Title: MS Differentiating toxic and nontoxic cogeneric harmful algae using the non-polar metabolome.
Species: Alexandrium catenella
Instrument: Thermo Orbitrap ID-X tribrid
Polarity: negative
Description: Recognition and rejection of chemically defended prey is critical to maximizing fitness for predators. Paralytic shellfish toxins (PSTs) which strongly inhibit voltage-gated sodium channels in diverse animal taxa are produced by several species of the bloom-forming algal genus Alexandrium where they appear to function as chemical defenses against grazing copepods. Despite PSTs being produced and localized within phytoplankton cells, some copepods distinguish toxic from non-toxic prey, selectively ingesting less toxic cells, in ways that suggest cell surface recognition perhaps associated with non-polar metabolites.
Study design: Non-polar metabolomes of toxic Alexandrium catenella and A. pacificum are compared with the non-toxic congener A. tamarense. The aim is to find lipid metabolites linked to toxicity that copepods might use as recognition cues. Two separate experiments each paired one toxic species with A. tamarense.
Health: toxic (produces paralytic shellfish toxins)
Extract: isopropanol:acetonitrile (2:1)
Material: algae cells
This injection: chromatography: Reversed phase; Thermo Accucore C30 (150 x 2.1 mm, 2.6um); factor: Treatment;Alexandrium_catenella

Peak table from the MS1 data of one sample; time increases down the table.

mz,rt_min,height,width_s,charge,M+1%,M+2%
241.011,3.41,1.3e5,5,-,-,-
623.435,3.41,1.0e5,4,-,-,-
273.017,3.41,1.0e5,9,-,-,-
909.556,3.41,9.6e4,6,-,-,-
794.542,3.41,9.2e4,5,-,-,-
300.992,3.41,9.1e4,9,-,-,-
337.029,3.41,8.8e4,9,-,-,-
949.535,3.41,4.7e5,4,1,58,17
159.975,3.41,3.7e5,5,-,-,-
1006.578,3.41,2.1e5,3,1,55,-
971.554,3.41,1.7e5,3,1,61,-
533.389,3.41,1.4e5,4,-,-,-
355.019,3.41,1.4e5,8,-,-,-
824.590,3.41,1.2e5,6,-,-,-
423.007,3.41,1.1e5,9,-,-,-
639.438,3.41,1.1e5,4,-,-,-
1016.550,3.41,9.8e4,3,-,-,-
553.390,3.41,9.6e4,4,-,-,-
244.986,3.41,9.4e4,9,-,-,-
561.036,3.41,8.6e4,8,-,-,-
501.036,3.41,8.5e4,8,-,-,-
773.500,3.41,8.0e4,2,-,-,-
792.563,3.42,3.9e5,3,1,46,18
595.505,3.42,2.6e5,5,1,46,-
654.487,3.42,1.9e5,3,-,-,-
1009.588,3.42,1.8e5,6,1,82,-
308.998,3.42,1.6e5,8,-,-,-
861.585,3.42,1.6e5,3,1,43,-
614.446,3.42,1.3e5,4,-,-,-
871.519,3.42,1.1e5,3,-,-,-
923.475,3.42,1.0e5,3,-,-,-
798.574,3.42,1.0e5,4,-,-,-
194.989,3.42,1.0e5,2,-,-,-
408.991,3.42,9.1e4,8,-,-,-
845.553,3.42,8.7e4,3,-,-,-
1283.701,3.43,4.6e5,4,1,85,30
778.493,3.43,2.4e5,2,-,-,-
792.527,3.43,2.2e5,3,1,44,41
156.981,3.43,1.9e5,5,-,-,-
293.176,3.43,1.8e5,8,-,-,-
373.010,3.43,1.5e5,9,-,-,-
822.538,3.43,1.5e5,3,-,-,-
1193.718,3.43,1.4e5,7,1,75,-
259.002,3.43,1.3e5,11,-,-,-
573.419,3.43,1.1e5,4,-,-,-
345.104,3.43,1.1e5,8,-,-,-
391.001,3.43,1.1e5,8,-,-,-
702.472,3.43,1.0e5,3,-,-,-
965.565,3.43,1.0e5,4,-,-,-
621.437,3.43,1.0e5,2,-,-,-
956.596,3.43,1.0e5,3,-,-,-
358.994,3.43,9.9e4,10,-,-,-
447.027,3.43,9.4e4,4,-,-,-
268.986,3.43,8.7e4,9,-,-,-
683.522,3.43,8.6e4,5,-,-,-
547.022,3.43,8.6e4,17,-,-,-
813.516,3.44,4.7e5,4,1,52,-
507.479,3.44,2.8e5,3,1,41,-
769.562,3.44,2.0e5,3,1,40,-
868.595,3.44,1.3e5,3,-,-,-
760.514,3.44,1.3e5,5,-,-,-
819.538,3.45,1.9e5,3,-,-,-
743.488,3.45,8.3e4,3,-,-,-
835.569,3.46,2.6e5,7,1,63,-
1537.050,3.46,2.2e5,3,1,138,67
1079.287,3.46,1.3e5,4,-,-,-
763.467,3.47,3.6e5,5,1,32,-
821.554,3.47,2.6e5,4,1,59,-
647.014,3.47,8.2e4,9,-,-,-
934.506,3.48,1.6e5,7,-,-,-
793.476,3.48,1.5e5,3,-,-,-
777.250,3.48,1.3e5,6,-,-,-
753.981,3.48,1.2e5,4,-,-,-
191.498,3.48,9.9e4,3,-,-,-
721.450,3.48,8.5e4,4,-,-,-
748.514,3.49,4.4e5,6,-,-,-
771.546,3.49,2.8e5,5,-,-,-
809.490,3.49,2.4e5,6,-,-,-
759.491,3.49,2.1e5,5,-,-,-
1015.529,3.49,1.6e5,6,-,-,-
1614.028,3.49,1.6e5,5,1,120,-
760.482,3.49,1.1e5,4,-,-,-
913.512,3.49,9.7e4,4,-,-,-
877.579,3.50,4.0e5,5,1,45,-
173.436,3.50,2.8e5,4,-,-,-
1505.005,3.50,2.7e5,4,-,-,-
1553.956,3.50,2.3e5,4,1,58,46
1732.037,3.50,2.3e5,4,1,98,66
966.668,3.50,2.3e5,4,-,-,-
724.573,3.50,1.9e5,3,1,66,-
1145.683,3.50,1.7e5,4,1,75,-
225.008,3.50,1.7e5,5,-,-,-
730.475,3.50,1.7e5,5,-,-,-
812.485,3.50,1.5e5,5,-,-,-
600.467,3.50,1.5e5,4,-,-,-
717.495,3.51,4.0e5,8,1,58,-
1504.003,3.51,1.8e5,5,-,-,-
1850.224,3.51,1.1e5,6,-,-,-
170.833,3.51,9.4e4,6,-,-,-
835.477,3.51,9.2e4,6,-,-,-
1654.991,3.51,8.1e4,6,-,-,-
869.516,3.52,3.4e5,5,-,-,-
1237.779,3.52,2.5e5,3,-,-,-
749.517,3.52,1.8e5,6,-,-,-
1559.994,3.52,1.1e5,2,-,-,-
1616.036,3.52,1.0e5,5,-,-,-
1261.924,3.52,8.3e4,4,-,-,-
819.527,3.53,3.0e5,4,1,55,-
1027.566,3.53,2.9e5,3,-,-,-
1366.977,3.53,2.8e5,3,1,75,-
173.435,3.53,2.6e5,8,-,-,-
1513.997,3.53,2.6e5,2,1,104,79
933.503,3.53,2.5e5,8,-,-,-
967.672,3.53,1.6e5,6,-,-,-
797.525,3.53,1.3e5,2,-,-,-
1191.773,3.53,1.2e5,3,1,97,-
851.564,3.53,2.8e5,4,1,42,-
744.514,3.53,2.0e5,12,-,-,-
199.805,3.53,1.8e5,3,-,-,-
774.529,3.53,1.5e5,3,-,-,-
1557.990,3.53,1.3e5,2,-,-,-
549.018,3.53,9.5e4,6,-,-,-
732.483,3.53,9.4e4,8,-,-,-
739.500,3.53,9.2e4,4,-,-,-
536.433,3.53,8.5e4,11,-,-,-
891.530,3.54,3.6e5,6,-,-,-
549.433,3.54,2.3e5,4,1,45,-
1842.132,3.54,2.1e5,2,1,100,-
797.463,3.54,1.8e5,2,-,-,-
231.932,3.54,1.3e5,8,-,-,-
666.495,3.54,1.3e5,4,-,-,-
751.473,3.55,2.6e5,3,-,-,-
1625.102,3.55,2.1e5,3,1,114,49
737.405,3.55,1.7e5,3,-,-,-
1725.134,3.55,1.2e5,2,1,76,-
218.989,3.55,9.0e4,32,-,-,-
743.511,3.56,4.1e5,13,-,-,-
869.543,3.56,3.4e5,4,1,47,17
1189.636,3.56,1.6e5,4,1,58,-
1981.266,3.56,1.5e5,3,1,141,92
1016.532,3.56,9.6e4,3,-,-,-
874.536,3.57,4.1e5,6,1,45,18
467.422,3.57,3.5e5,4,1,35,-
744.491,3.57,3.1e5,6,-,-,-
1764.235,3.57,2.1e5,3,1,92,39
892.534,3.57,1.9e5,8,-,-,-
639.438,3.57,1.8e5,4,-,-,-
625.422,3.57,1.8e5,2,-,-,-
894.587,3.57,1.7e5,5,1,58,-
1010.658,3.57,1.4e5,4,1,50,-
793.494,3.57,1.2e5,4,-,-,-
1651.119,3.57,1.1e5,3,1,70,-
1496.062,3.57,9.6e4,2,-,-,-
1075.639,3.57,9.5e4,5,1,104,45
934.542,3.57,9.3e4,4,-,-,-
1634.192,3.58,2.3e5,4,1,85,57
767.528,3.58,1.2e5,5,-,-,-
1851.226,3.58,9.2e4,2,-,-,-
972.603,3.59,2.6e5,5,1,57,38
951.235,3.60,4.8e5,4,1,87,58
1504.150,3.60,1.3e5,3,1,95,-
970.611,3.60,1.0e5,6,-,-,-
700.493,3.60,1.0e5,2,-,-,-
766.524,3.61,2.9e5,4,-,-,-
842.561,3.61,2.3e5,4,1,51,-
1741.137,3.61,1.1e5,3,1,93,75
764.545,3.61,1.1e5,4,1,59,-
811.464,3.61,8.3e4,8,-,-,-
817.514,3.62,3.0e5,5,1,44,-
1611.095,3.62,1.4e5,3,1,85,44
930.632,3.62,9.7e4,4,1,69,-
1765.050,3.62,8.1e4,3,-,-,-
999.498,3.63,1.8e5,7,1,97,-
499.431,3.63,1.7e5,4,-,-,-
905.544,3.63,1.4e5,6,-,-,-
985.507,3.63,1.3e5,3,-,-,-
1149.735,3.64,5.3e5,4,1,66,27
837.498,3.64,3.7e5,4,1,48,12
949.506,3.64,2.7e5,5,1,55,-
1633.079,3.64,2.2e5,3,1,85,57
727.516,3.64,2.0e5,11,1,53,-
813.549,3.64,1.8e5,4,1,46,-
804.584,3.64,1.4e5,4,1,53,-
906.547,3.64,1.3e5,7,-,-,-
1526.134,3.64,1.2e5,3,1,82,-
759.482,3.64,1.1e5,4,1,57,-
1548.119,3.65,2.3e5,3,1,64,40
806.542,3.65,1.9e5,4,1,52,-
949.534,3.65,1.3e5,9,1,65,-
792.547,3.65,1.3e5,3,-,-,-
883.488,3.65,1.0e5,4,-,-,-
895.558,3.65,9.9e4,3,-,-,-
696.542,3.65,1.9e5,4,1,34,-
818.506,3.65,9.7e4,4,-,-,-
1213.694,3.65,9.3e4,5,-,-,-
819.510,3.65,8.2e4,4,-,-,-
786.530,3.66,5.4e5,5,1,47,38
660.461,3.66,4.5e5,4,1,44,-
826.533,3.66,2.5e5,4,1,52,-
323.013,3.66,1.2e5,17,-,-,-
907.535,3.66,1.1e5,4,1,65,-
699.472,3.66,9.2e4,4,-,-,-
663.495,3.66,9.0e4,6,-,-,-
917.546,3.66,8.4e4,4,1,73,-
835.569,3.67,4.6e5,4,1,49,15
833.553,3.67,4.4e5,4,1,52,-
433.263,3.67,1.8e5,4,-,-,-
701.500,3.67,1.6e5,12,-,-,-
823.478,3.67,1.6e5,7,1,45,-
662.500,3.67,1.5e5,4,1,44,-
702.472,3.67,1.5e5,6,1,36,-
683.485,3.67,1.2e5,4,-,-,-
538.348,3.67,1.1e5,4,-,-,-
583.038,3.67,1.0e5,6,-,-,-
417.017,3.67,9.4e4,12,-,-,-
524.433,3.67,9.2e4,3,-,-,-
332.998,3.67,8.3e4,16,-,-,-
315.007,3.67,8.0e4,15,-,-,-
709.501,3.68,5.1e5,6,1,44,11
849.585,3.68,4.6e5,6,1,59,24
723.465,3.68,3.4e5,4,1,50,-
777.489,3.68,1.8e5,6,-,-,-
305.023,3.68,1.1e5,8,-,-,-
1045.576,3.68,1.1e5,4,1,94,-
250.995,3.68,9.9e4,13,-,-,-
230.987,3.68,9.4e4,11,-,-,-
722.469,3.68,9.2e4,3,-,-,-
479.091,3.68,8.5e4,9,-,-,-
320.998,3.68,8.2e4,15,-,-,-
283.001,3.68,8.1e4,17,-,-,-
931.523,3.69,3.3e5,4,1,53,-
455.422,3.69,2.6e5,4,1,29,-
770.498,3.69,2.3e5,4,1,54,-
467.422,3.69,2.2e5,4,1,31,-
958.611,3.69,2.0e5,7,1,68,-
897.589,3.69,1.8e5,4,1,72,-
653.511,3.69,1.2e5,3,-,-,-
1051.583,3.69,9.0e4,3,1,59,-
401.005,3.69,8.8e4,14,-,-,-
647.051,3.69,8.5e4,7,-,-,-
746.469,3.70,4.7e5,4,-,-,-
913.498,3.70,2.7e5,3,1,59,-
1093.302,3.70,2.5e5,3,1,42,-
345.104,3.70,2.3e5,5,-,-,-
811.498,3.70,2.1e5,5,1,75,-
847.569,3.70,1.8e5,4,1,58,-
513.465,3.70,1.2e5,6,-,-,-
1361.919,3.70,9.7e4,3,1,94,-
887.600,3.70,8.1e4,4,-,-,-
299.099,3.71,4.6e5,7,1,13,-
693.429,3.71,3.3e5,4,1,56,30
582.473,3.71,2.6e5,6,1,48,-
293.176,3.71,2.5e5,6,-,-,-
806.498,3.71,2.1e5,6,1,45,-
562.447,3.71,2.0e5,4,1,39,-
821.482,3.71,1.8e5,6,1,38,-
686.476,3.71,1.6e5,3,-,-,-
778.493,3.71,1.6e5,8,1,44,-
341.004,3.71,1.3e5,17,-,-,-
519.027,3.71,1.3e5,12,-,-,-
708.542,3.71,1.1e5,3,-,-,-
986.577,3.71,1.1e5,4,-,-,-
300.992,3.71,1.0e5,17,-,-,-
874.524,3.71,1.0e5,3,-,-,-
823.569,3.71,9.7e4,3,-,-,-
626.482,3.71,9.6e4,4,-,-,-
696.429,3.71,9.4e4,2,-,-,-
399.026,3.71,9.1e4,8,-,-,-
350.988,3.71,8.6e4,16,-,-,-
863.601,3.71,8.4e4,4,1,77,-
341.145,3.71,8.4e4,11,-,-,-
732.503,3.71,8.2e4,8,-,-,-
887.562,3.71,8.2e4,3,1,58,-
1013.514,3.72,4.2e5,3,1,69,22
746.506,3.72,3.1e5,3,1,34,-
815.453,3.72,3.1e5,4,1,52,-
664.516,3.72,2.5e5,5,1,40,-
373.010,3.72,1.7e5,17,-,-,-
159.975,3.72,1.7e5,7,-,-,-
695.526,3.72,1.6e5,3,1,42,-
608.246,3.72,1.3e5,4,-,-,-
423.007,3.72,1.3e5,10,-,-,-
696.451,3.72,1.2e5,3,-,-,-
861.498,3.72,1.2e5,4,-,-,-
405.071,3.72,1.2e5,9,-,-,-
381.337,3.72,9.6e4,4,-,-,-
720.448,3.72,9.2e4,5,-,-,-
473.005,3.72,8.2e4,16,-,-,-
969.512,3.73,1.8e5,2,-,-,-
933.539,3.73,1.5e5,11,-,-,-
1239.652,3.74,1.8e5,4,1,66,-
259.002,3.74,1.7e5,13,-,-,-
842.579,3.74,1.7e5,6,1,58,-
781.502,3.74,1.2e5,3,-,-,-
431.016,3.74,8.8e4,5,-,-,-
276.992,3.74,8.6e4,18,-,-,-
968.684,3.74,8.5e4,3,1,73,-
226.995,3.74,8.3e4,23,-,-,-
903.595,3.75,1.0e5,4,1,43,-
858.468,3.75,1.0e5,2,-,-,-
783.482,3.75,8.4e4,4,-,-,-
719.483,3.76,4.6e5,4,1,49,-
1071.633,3.76,3.4e5,4,1,64,25
1009.611,3.76,2.3e5,4,1,65,34
880.598,3.76,2.3e5,12,1,36,-
815.532,3.76,2.2e5,4,1,58,-
714.491,3.76,2.1e5,3,-,-,-
1043.560,3.76,1.4e5,5,1,64,-
902.637,3.76,1.2e5,9,-,-,-
787.471,3.76,9.6e4,3,-,-,-
841.547,3.76,9.5e4,7,1,61,-
451.002,3.76,8.1e4,14,-,-,-
1027.583,3.77,4.4e5,3,1,50,18
1303.999,3.77,3.6e5,3,1,80,36
887.514,3.77,2.3e5,4,1,61,-
794.488,3.77,2.2e5,3,-,-,-
635.453,3.77,2.1e5,4,1,53,-
949.567,3.77,1.9e5,3,1,57,-
933.504,3.77,1.6e5,3,1,50,-
809.498,3.77,1.3e5,3,1,59,-
1031.635,3.77,1.2e5,3,1,73,-
670.482,3.77,1.1e5,3,-,-,-
358.994,3.77,1.0e5,15,-,-,-
606.474,3.77,1.0e5,3,-,-,-
630.474,3.77,5.4e5,3,1,37,-
1566.093,3.77,3.6e5,3,1,75,51
765.516,3.77,3.3e5,4,1,51,-
732.482,3.77,2.8e5,4,1,36,-
748.498,3.77,1.9e5,3,1,36,-
698.461,3.77,1.5e5,3,-,-,-
699.465,3.77,1.2e5,3,1,44,-
579.027,3.77,8.2e4,17,-,-,-
879.594,3.78,4.6e5,12,-,-,-
830.535,3.78,1.9e5,4,1,57,-
905.544,3.78,1.6e5,5,1,53,-
916.535,3.78,1.3e5,4,-,-,-
1759.193,3.79,3.7e5,3,1,90,70
1451.093,3.79,3.6e5,3,1,92,59
1097.648,3.79,2.8e5,4,1,68,-
639.495,3.79,1.5e5,3,-,-,-
667.469,3.80,1.4e5,3,1,52,-
1620.125,3.81,8.7e4,4,-,-,-
784.574,3.82,2.3e5,6,1,46,25
888.552,3.82,1.0e5,4,-,-,-
1607.171,3.82,9.5e4,3,-,-,-
173.435,3.83,1.6e5,6,-,-,-
784.558,3.83,1.3e5,5,-,-,-
784.567,3.83,1.1e5,7,-,-,-
719.495,3.84,4.3e5,6,1,43,-
851.623,3.84,1.2e5,6,-,-,-
1519.086,3.85,1.3e5,6,1,83,68
921.539,3.85,8.2e4,4,-,-,-
1544.161,3.86,1.5e5,5,1,116,52
593.432,3.86,1.4e5,3,1,48,-
785.565,3.86,1.3e5,4,1,45,-
999.498,3.86,1.0e5,6,-,-,-
538.449,3.86,9.8e4,6,-,-,-
849.609,3.87,1.6e5,5,-,-,-
837.653,3.87,1.3e5,6,-,-,-
716.487,3.87,1.2e5,4,-,-,-
1712.181,3.87,1.2e5,7,1,114,-
1546.103,3.88,2.1e5,4,1,56,-
746.543,3.88,1.8e5,3,1,47,-
586.328,3.88,1.1e5,4,-,-,-
776.517,3.88,9.3e4,4,-,-,-
1670.208,3.89,1.2e5,3,1,129,69
619.375,3.89,9.6e4,3,-,-,-
958.574,3.89,1.3e5,4,1,48,-
577.462,3.90,1.8e5,4,1,48,-
808.559,3.90,1.5e5,4,1,57,-
1772.226,3.90,1.1e5,2,1,101,85
926.621,3.90,1.0e5,3,1,78,-
1506.075,3.90,9.2e4,3,-,-,-
523.002,3.90,8.6e4,21,-,-,-
639.495,3.91,4.4e5,4,1,45,10
631.334,3.91,2.8e5,5,1,30,15
1543.084,3.91,2.8e5,3,1,94,73
983.503,3.91,2.8e5,5,1,70,-
669.450,3.91,2.1e5,12,1,51,-
795.519,3.91,1.6e5,3,1,79,-
749.481,3.91,1.4e5,5,1,35,-
637.516,3.91,1.0e5,5,-,-,-
980.570,3.91,8.8e4,4,-,-,-
731.505,3.91,8.3e4,6,-,-,-
770.579,3.92,2.7e5,4,1,39,-
736.493,3.92,1.3e5,4,1,67,-
1615.128,3.93,1.4e5,4,1,126,53
664.440,3.93,9.8e4,4,1,56,-
469.402,3.94,2.4e5,3,1,34,-
756.563,3.94,1.9e5,4,1,50,-
817.515,3.94,1.4e5,6,1,63,-
861.517,3.94,1.4e5,6,1,56,-
811.478,3.95,5.2e5,4,1,46,12
746.497,3.95,5.0e5,4,1,36,-
795.527,3.95,4.2e5,3,1,39,-
793.514,3.95,2.4e5,4,-,-,-
1043.561,3.95,2.2e5,6,1,102,25
1560.026,3.95,1.9e5,3,1,94,75
788.545,3.95,1.7e5,5,-,-,-
714.491,3.95,1.4e5,2,-,-,-
